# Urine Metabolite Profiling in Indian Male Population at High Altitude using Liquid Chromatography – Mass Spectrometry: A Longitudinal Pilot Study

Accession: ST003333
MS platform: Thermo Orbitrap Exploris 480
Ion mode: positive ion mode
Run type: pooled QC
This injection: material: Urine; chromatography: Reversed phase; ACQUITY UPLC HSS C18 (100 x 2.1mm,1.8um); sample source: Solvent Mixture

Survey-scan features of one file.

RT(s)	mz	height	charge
846	144.9922	6.1e6	-
846	166.0977	5.5e6	1
846	121.9663	5.2e6	-
846	328.9159	4.6e6	-
846	113.0168	4.5e6	-
846	100.0289	4.5e6	-
846	155.9857	4.0e6	-
846	186.0189	4.0e6	-
846	131.5337	3.7e6	-
846	179.9857	3.4e6	-
846	143.9970	3.3e6	-
846	178.9752	3.1e6	-
846	151.0355	3.0e6	-
846	143.9811	2.8e6	-
846	132.9697	2.8e6	-
846	165.9912	2.7e6	-
846	140.9619	2.7e6	-
846	139.0181	2.6e6	-
846	207.0178	2.5e6	-
846	145.9547	2.5e6	-
846	116.9721	2.4e6	-
846	103.9557	2.3e6	-
846	180.9901	2.2e6	-
846	158.9863	2.1e6	-
846	173.9963	2.1e6	-
847	128.9510	9.1e6	-
847	129.0660	8.2e6	-
847	172.9566	8.0e6	-
847	165.9831	6.1e6	-
847	169.9776	5.6e6	-
847	158.9618	4.7e6	-
847	111.9685	4.6e6	-
847	108.0151	4.3e6	-
847	223.9887	3.5e6	-
847	200.9727	2.3e6	-
847	186.9565	2.3e6	-
848	180.0658	9.3e6	-
848	130.0500	6.7e6	-
848	129.0548	2.4e6	-
848	174.9536	2.3e6	-
848	127.0391	2.3e6	-
849	160.9646	6.8e6	-
850	125.0711	5.1e6	1
850	191.9624	4.1e6	-
861	180.0658	7.7e6	-
863	185.1287	4.5e6	-
880	105.0336	7.7e6	-
881	180.0658	1.0e7	-
889	130.0500	5.2e6	-
890	153.0661	4.0e6	-
898	180.0658	1.2e7	-
902	153.0661	4.1e6	-
902	149.0235	2.6e6	-
903	105.0336	9.3e6	-
914	180.0658	1.2e7	-
919	185.1287	3.1e6	-
920	130.0500	5.7e6	-
923	118.0864	4.1e6	-
926	180.0658	1.2e7	-
